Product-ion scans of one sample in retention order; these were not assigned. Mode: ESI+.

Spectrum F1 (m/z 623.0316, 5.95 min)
289.9293,6 / 331.9442,11 / 351.9512,8 / 393.9630,21 / 413.9708,13 / 415.9664,13 / 455.9836,18 / 457.9780,6 / 475.9893,22 / 477.9850,38 / 540.0039,98 / 541.0062,9 / 558.0157,32 / 623.0316,100

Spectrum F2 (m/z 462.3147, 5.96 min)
237.1017,1 / 350.1838,16 / 351.1901,4 / 352.2007,1 / 459.3004,1 / 459.3495,1 / 460.3441,1 / 462.3142,100

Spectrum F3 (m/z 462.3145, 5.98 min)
171.1144,1 / 220.0426,1 / 225.0232,1 / 238.0532,1 / 299.0517,1 / 333.1548,1 / 350.1828,11 / 351.1861,3 / 352.1992,1 / 381.2899,1 / 459.3506,1 / 462.3144,100

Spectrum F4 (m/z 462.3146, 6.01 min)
225.0267,1 / 333.1585,1 / 350.1832,13 / 351.1875,3 / 352.1967,1 / 381.2979,1 / 459.3088,2 / 460.3151,1 / 460.3518,1 / 462.3134,100

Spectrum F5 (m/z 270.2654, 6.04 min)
88.0483,6 / 102.0614,15 / 116.0775,7 / 130.9774,6 / 158.1314,7 / 230.1259,5 / 270.2646,100

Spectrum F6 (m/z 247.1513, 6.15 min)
70.0275,4 / 83.0267,5 / 98.0285,6 / 107.0307,7 / 120.0531,20 / 124.0601,100 / 125.0692,6 / 148.0613,36 / 154.0506,9 / 165.0893,7

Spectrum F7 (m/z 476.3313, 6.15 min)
251.0292,8 / 350.1819,8 / 364.1974,13 / 365.2040,5 / 473.3410,6 / 476.3301,100

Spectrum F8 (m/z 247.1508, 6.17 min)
98.0316,7 / 103.0258,6 / 107.0319,8 / 120.0527,35 / 124.0592,100 / 148.0650,14 / 153.0438,4 / 154.0497,17 / 165.0884,7

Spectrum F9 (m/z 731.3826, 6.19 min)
194.9833,2 / 195.0663,2 / 211.0603,2 / 511.1944,1 / 520.2980,5 / 521.3051,2 / 644.0146,2 / 675.3153,4 / 676.3235,1 / 677.3228,1 / 714.3786,7 / 715.3799,3 / 716.3815,1 / 731.3818,100

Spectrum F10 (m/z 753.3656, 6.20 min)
558.2746,1 / 559.2729,1 / 579.5330,1 / 580.5401,1 / 753.3641,100

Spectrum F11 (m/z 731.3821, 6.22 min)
194.9828,2 / 195.0635,1 / 211.0601,2 / 464.2319,1 / 511.1940,1 / 520.2994,7 / 521.3011,2 / 658.3140,1 / 675.3170,4 / 676.3259,2 / 714.3792,7 / 715.3859,4 / 716.3744,1 / 731.3815,100

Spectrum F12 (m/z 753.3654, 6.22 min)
194.9835,1 / 360.1852,1 / 558.2749,3 / 559.2795,1 / 579.5309,2 / 736.3547,1 / 753.3641,100

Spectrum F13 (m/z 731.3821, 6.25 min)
194.9835,2 / 195.0643,1 / 211.0592,3 / 520.2972,7 / 521.3008,3 / 644.0074,1 / 658.3188,1 / 675.3227,4 / 676.3260,2 / 677.3176,1 / 714.3785,7 / 715.3828,3 / 716.3829,2 / 731.3828,100

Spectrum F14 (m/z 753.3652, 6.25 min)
194.9830,1 / 263.1224,1 / 360.1782,1 / 558.2729,2 / 559.2850,1 / 579.5308,2 / 580.5354,1 / 736.3607,1 / 753.3651,100

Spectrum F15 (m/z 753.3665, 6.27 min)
194.9827,5 / 360.1826,3 / 579.5340,22 / 580.5366,9 / 751.4759,3 / 753.3632,100

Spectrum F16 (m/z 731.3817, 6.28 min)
194.9831,28 / 211.0608,7 / 520.2969,7 / 521.2932,7 / 644.0107,15 / 675.3165,8 / 676.3265,4 / 714.3806,7 / 731.3818,100

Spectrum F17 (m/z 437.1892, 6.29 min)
183.1265,8 / 229.1390,10 / 299.2462,14 / 326.2007,7 / 435.2891,5 / 437.1867,100

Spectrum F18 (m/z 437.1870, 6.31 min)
84.0486,6 / 171.0424,5 / 183.1260,8 / 211.1284,6 / 229.1358,14 / 299.2470,8 / 301.1035,5 / 326.1944,10 / 437.1875,100

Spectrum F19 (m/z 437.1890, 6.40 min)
165.0306,5 / 183.1254,6 / 184.8688,5 / 229.1381,16 / 299.2428,7 / 326.1978,14 / 435.3059,11 / 437.1881,100

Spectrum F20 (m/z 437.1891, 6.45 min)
97.0673,4 / 183.1265,5 / 229.1393,16 / 230.1416,4 / 266.0664,5 / 303.1194,5 / 326.1986,17 / 435.3016,5 / 437.1891,100

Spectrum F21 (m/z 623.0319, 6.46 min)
289.9302,7 / 331.9437,12 / 351.9512,8 / 393.9630,23 / 413.9709,15 / 415.9664,13 / 455.9824,19 / 457.9781,7 / 475.9890,22 / 477.9846,38 / 540.0037,100 / 541.0072,9 / 558.0147,34 / 623.0312,96

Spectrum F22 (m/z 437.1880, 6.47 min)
183.1259,9 / 184.8671,5 / 211.1240,6 / 229.1378,14 / 326.1941,7 / 437.1874,100

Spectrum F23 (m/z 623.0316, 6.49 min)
289.9298,7 / 331.9432,11 / 351.9505,7 / 393.9627,24 / 413.9713,15 / 415.9657,13 / 455.9830,18 / 457.9771,7 / 475.9894,23 / 477.9853,40 / 540.0038,99 / 541.0063,11 / 558.0149,30 / 623.0320,100

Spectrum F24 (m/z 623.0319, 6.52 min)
289.9312,7 / 331.9440,15 / 351.9508,9 / 393.9640,22 / 413.9702,16 / 415.9666,13 / 455.9815,21 / 457.9796,6 / 475.9893,24 / 477.9852,39 / 540.0040,100 / 541.0058,10 / 558.0143,35 / 623.0314,100

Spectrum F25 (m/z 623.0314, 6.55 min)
289.9305,7 / 331.9428,12 / 351.9513,10 / 393.9626,22 / 413.9704,14 / 415.9669,14 / 455.9823,20 / 457.9789,6 / 475.9891,23 / 477.9845,36 / 540.0035,96 / 541.0053,10 / 558.0153,33 / 623.0308,100

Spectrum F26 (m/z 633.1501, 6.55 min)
223.0443,2 / 225.0222,1 / 225.0454,1 / 284.9999,1 / 286.0028,1 / 299.0507,1 / 301.0463,2 / 355.0612,2 / 356.0613,2 / 357.0611,4 / 358.0601,1 / 361.0144,1 / 537.4885,1 / 633.1499,100

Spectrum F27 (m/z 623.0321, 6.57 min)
289.9307,7 / 331.9439,14 / 351.9511,8 / 393.9639,24 / 413.9706,15 / 415.9655,14 / 455.9825,21 / 457.9791,6 / 475.9900,23 / 477.9845,40 / 540.0042,100 / 541.0076,10 / 558.0149,33 / 623.0320,98

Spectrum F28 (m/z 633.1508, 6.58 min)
223.0484,1 / 224.0451,1 / 225.0412,2 / 227.0196,1 / 284.9969,2 / 286.9933,3 / 299.0471,1 / 301.0463,3 / 355.0570,3 / 357.0594,3 / 358.0576,2 / 359.0196,1 / 361.0186,4 / 633.1494,100

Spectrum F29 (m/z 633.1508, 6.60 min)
223.0467,2 / 224.0497,2 / 225.0294,3 / 226.0293,2 / 284.9960,3 / 286.9993,2 / 299.0541,2 / 355.0589,3 / 356.0599,2 / 357.0598,4 / 358.0584,2 / 361.0171,2 / 373.0875,2 / 633.1500,100

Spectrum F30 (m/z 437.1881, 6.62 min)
70.0315,4 / 171.0437,6 / 178.8779,4 / 183.1270,7 / 211.1254,7 / 229.1340,4 / 299.2444,4 / 435.2945,6 / 437.1876,100

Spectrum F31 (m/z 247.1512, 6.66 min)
98.0279,4 / 107.0301,7 / 120.0517,16 / 121.0548,3 / 124.0592,100 / 125.0610,11 / 137.0457,3 / 148.0634,35 / 149.0649,3 / 154.0494,10 / 165.0906,11 / 172.0908,3

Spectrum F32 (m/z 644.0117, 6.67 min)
255.2175,35 / 256.2274,6 / 283.2497,100 / 284.2566,28 / 311.2860,31 / 312.2879,16 / 640.5864,18 / 641.3558,4 / 641.5905,17 / 642.4242,35 / 644.0100,6

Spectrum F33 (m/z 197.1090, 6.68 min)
70.0305,41 / 72.0452,14 / 91.0228,17 / 98.0299,63 / 100.0456,8 / 124.0862,25 / 137.0472,10 / 141.1148,6 / 153.0414,17 / 154.0498,100 / 155.0545,9 / 169.1104,30 / 195.0978,7 / 197.1097,39

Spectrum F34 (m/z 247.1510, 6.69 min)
83.0270,6 / 98.0297,6 / 107.0318,11 / 120.0531,15 / 124.0598,100 / 125.0624,6 / 148.0624,40 / 154.0505,13 / 155.0478,4 / 165.0903,8 / 245.1085,3

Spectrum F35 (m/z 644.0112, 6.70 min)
162.8825,6 / 255.2182,24 / 256.2211,7 / 270.0819,4 / 283.2504,100 / 284.2521,22 / 285.2589,4 / 311.2836,17 / 312.2834,12 / 545.4512,5 / 640.5856,7 / 641.5845,17 / 642.4229,38 / 644.0112,9

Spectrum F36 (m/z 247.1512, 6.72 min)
98.0309,4 / 103.0256,4 / 107.0311,4 / 120.0529,16 / 124.0592,100 / 125.0631,4 / 148.0624,15 / 154.0489,8 / 165.0919,6 / 189.0898,3

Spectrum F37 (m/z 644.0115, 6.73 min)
197.0667,5 / 255.2183,24 / 283.2515,100 / 284.2528,29 / 311.2821,21 / 312.2861,9 / 495.2956,6 / 640.5815,11 / 641.5886,15 / 642.4312,17 / 644.0129,7

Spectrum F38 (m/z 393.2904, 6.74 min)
148.9998,100 / 150.0020,6 / 177.0676,5 / 281.1579,5 / 391.1902,7 / 391.2714,17 / 393.2872,38

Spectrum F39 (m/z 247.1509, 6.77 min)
83.0287,6 / 98.0301,3 / 107.0317,5 / 120.0534,13 / 124.0598,100 / 125.0628,4 / 148.0632,25 / 149.0658,3 / 154.0498,9 / 165.0928,9

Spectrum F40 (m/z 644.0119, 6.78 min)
255.2154,29 / 256.2175,8 / 283.2502,100 / 284.2523,29 / 309.1236,4 / 311.2837,24 / 312.2846,7 / 495.3034,8 / 523.4664,7 / 545.4548,5 / 640.5871,16 / 641.5922,11 / 644.0122,8

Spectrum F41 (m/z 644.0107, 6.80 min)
255.2164,34 / 256.2216,3 / 283.2506,100 / 284.2543,29 / 285.2525,4 / 311.2815,16 / 495.2963,7 / 523.4689,6 / 545.4410,5 / 640.5925,13 / 641.3263,3 / 641.5931,10 / 644.0070,4

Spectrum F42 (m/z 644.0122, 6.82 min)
120.9398,4 / 255.2162,45 / 256.2217,10 / 283.2510,100 / 284.2534,41 / 285.2728,5 / 311.2865,27 / 312.2890,8 / 523.4642,5 / 640.5850,11 / 641.5981,11 / 644.0123,13

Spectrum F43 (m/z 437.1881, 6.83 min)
70.0310,9 / 123.0165,4 / 129.0759,4 / 172.9944,5 / 183.1294,13 / 184.8664,4 / 229.1375,8 / 301.0996,4 / 326.1989,4 / 435.2119,4 / 437.1876,100

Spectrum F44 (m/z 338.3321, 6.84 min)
69.0343,54 / 83.0524,71 / 93.0379,52 / 95.0549,63 / 97.0338,49 / 97.0701,96 / 100.0457,50 / 107.0558,43 / 109.0719,49 / 111.0516,45 / 114.0631,50 / 121.0734,67 / 135.0910,100 / 149.1084,69

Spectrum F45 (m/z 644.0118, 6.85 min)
162.8834,3 / 184.8759,5 / 255.2161,23 / 283.2499,100 / 284.2533,30 / 285.2477,4 / 311.2820,30 / 312.2842,12 / 523.4619,5 / 534.3304,4 / 545.4523,5 / 640.5854,16 / 641.4567,5 / 641.6018,7

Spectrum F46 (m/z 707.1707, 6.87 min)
194.9820,2 / 223.0469,3 / 225.0395,2 / 299.0513,3 / 300.0469,2 / 301.0431,3 / 355.0606,5 / 356.0623,3 / 357.0612,5 / 358.0587,2 / 361.0176,2 / 535.4694,2 / 537.4854,5 / 707.1711,100

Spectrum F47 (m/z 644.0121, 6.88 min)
255.2180,38 / 256.2228,17 / 283.2505,100 / 284.2559,28 / 311.2823,37 / 312.2846,11 / 313.2914,6 / 523.4687,11 / 534.3411,15 / 546.4531,9 / 640.5826,21 / 641.3408,5 / 641.5922,21 / 644.0025,7

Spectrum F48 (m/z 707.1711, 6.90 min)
223.0481,1 / 225.0406,1 / 284.9955,2 / 299.0521,2 / 301.0436,1 / 355.0602,3 / 356.0588,2 / 357.0602,5 / 358.0590,2 / 359.0205,2 / 360.0214,2 / 361.0181,2 / 431.0854,1 / 707.1708,100

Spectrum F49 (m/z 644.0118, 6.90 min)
120.9385,8 / 255.2176,43 / 256.2155,7 / 283.2509,100 / 284.2531,26 / 284.8063,5 / 311.2819,26 / 312.2900,10 / 523.4695,6 / 534.3361,19 / 535.3395,12 / 640.5809,13 / 641.5847,15 / 644.0118,25

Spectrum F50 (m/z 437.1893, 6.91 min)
126.0287,4 / 183.1291,4 / 229.1353,22 / 265.1260,5 / 267.1109,5 / 299.2549,4 / 303.1123,4 / 326.1934,4 / 437.1875,100

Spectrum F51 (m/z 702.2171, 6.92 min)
223.0452,45 / 225.0270,31 / 284.9965,40 / 299.0494,51 / 300.0505,16 / 341.0076,15 / 355.0604,100 / 356.0603,40 / 357.0591,33 / 359.0186,54 / 360.0194,24 / 371.0950,20 / 429.0836,25 / 430.0851,15

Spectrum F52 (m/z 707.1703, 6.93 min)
223.0484,2 / 225.0430,2 / 284.9927,2 / 285.9995,2 / 286.9940,2 / 299.0513,3 / 300.0508,2 / 355.0644,3 / 356.0622,2 / 357.0601,5 / 359.0197,2 / 361.0175,2 / 537.4872,2 / 707.1706,100

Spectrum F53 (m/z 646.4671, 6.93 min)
437.2039,1 / 524.4764,1 / 534.3372,9 / 535.3396,3 / 536.3458,2 / 545.4609,1 / 643.4716,1 / 644.0118,2 / 644.4907,1 / 646.4672,100

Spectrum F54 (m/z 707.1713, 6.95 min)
223.0468,2 / 225.0468,2 / 284.9954,2 / 300.0495,2 / 301.0499,3 / 355.0568,2 / 357.0590,6 / 361.0210,3 / 431.0753,2 / 495.2653,2 / 537.4880,4 / 646.4727,3 / 647.4634,2 / 707.1719,100

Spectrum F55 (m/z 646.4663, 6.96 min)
184.8679,1 / 255.2210,1 / 404.1992,2 / 405.1803,1 / 422.2104,1 / 517.3163,2 / 523.4656,2 / 534.3420,10 / 535.3414,3 / 545.4461,1 / 643.4288,1 / 643.4730,1 / 644.0073,2 / 646.4656,100

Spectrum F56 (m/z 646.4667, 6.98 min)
422.2073,1 / 517.3138,2 / 523.4649,1 / 534.3409,9 / 535.3444,3 / 536.3402,1 / 545.4648,1 / 551.4985,1 / 643.5335,1 / 643.6097,1 / 644.0124,2 / 646.4666,100

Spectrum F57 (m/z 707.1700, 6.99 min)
194.9840,10 / 302.0413,4 / 357.0566,9 / 495.2605,10 / 537.4827,12 / 551.3229,7 / 607.4028,6 / 644.0130,5 / 646.4695,13 / 647.4599,4 / 648.4754,5 / 705.3463,5 / 705.4958,4 / 707.1697,100

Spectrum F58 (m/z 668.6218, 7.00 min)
115.0600,5 / 283.2502,100 / 284.2515,23 / 309.2639,4 / 311.2852,98 / 312.2846,15 / 352.2664,4 / 369.3026,6 / 441.2024,5 / 496.2626,6 / 497.2697,8 / 551.5011,6 / 553.3323,11 / 668.6210,24

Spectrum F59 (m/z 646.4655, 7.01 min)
120.9422,1 / 184.8694,1 / 422.2077,3 / 523.4675,2 / 534.3389,7 / 535.3364,3 / 643.4290,1 / 644.0071,2 / 646.4645,100

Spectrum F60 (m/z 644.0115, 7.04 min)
123.0149,6 / 255.2159,32 / 283.2510,100 / 284.2526,36 / 311.2849,26 / 312.2835,13 / 517.3077,5 / 523.4673,13 / 524.4713,7 / 534.3381,22 / 535.3351,5 / 545.4470,5 / 640.5845,16 / 641.5933,19

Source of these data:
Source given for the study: Skin microbe isolates
Instrument: impact HD
Preparation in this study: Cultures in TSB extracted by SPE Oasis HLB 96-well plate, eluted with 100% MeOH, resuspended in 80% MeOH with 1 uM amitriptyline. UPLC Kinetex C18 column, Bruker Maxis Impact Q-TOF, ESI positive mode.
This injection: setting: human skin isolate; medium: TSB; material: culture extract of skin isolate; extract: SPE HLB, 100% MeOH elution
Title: Human Skin Microbiome Isolates
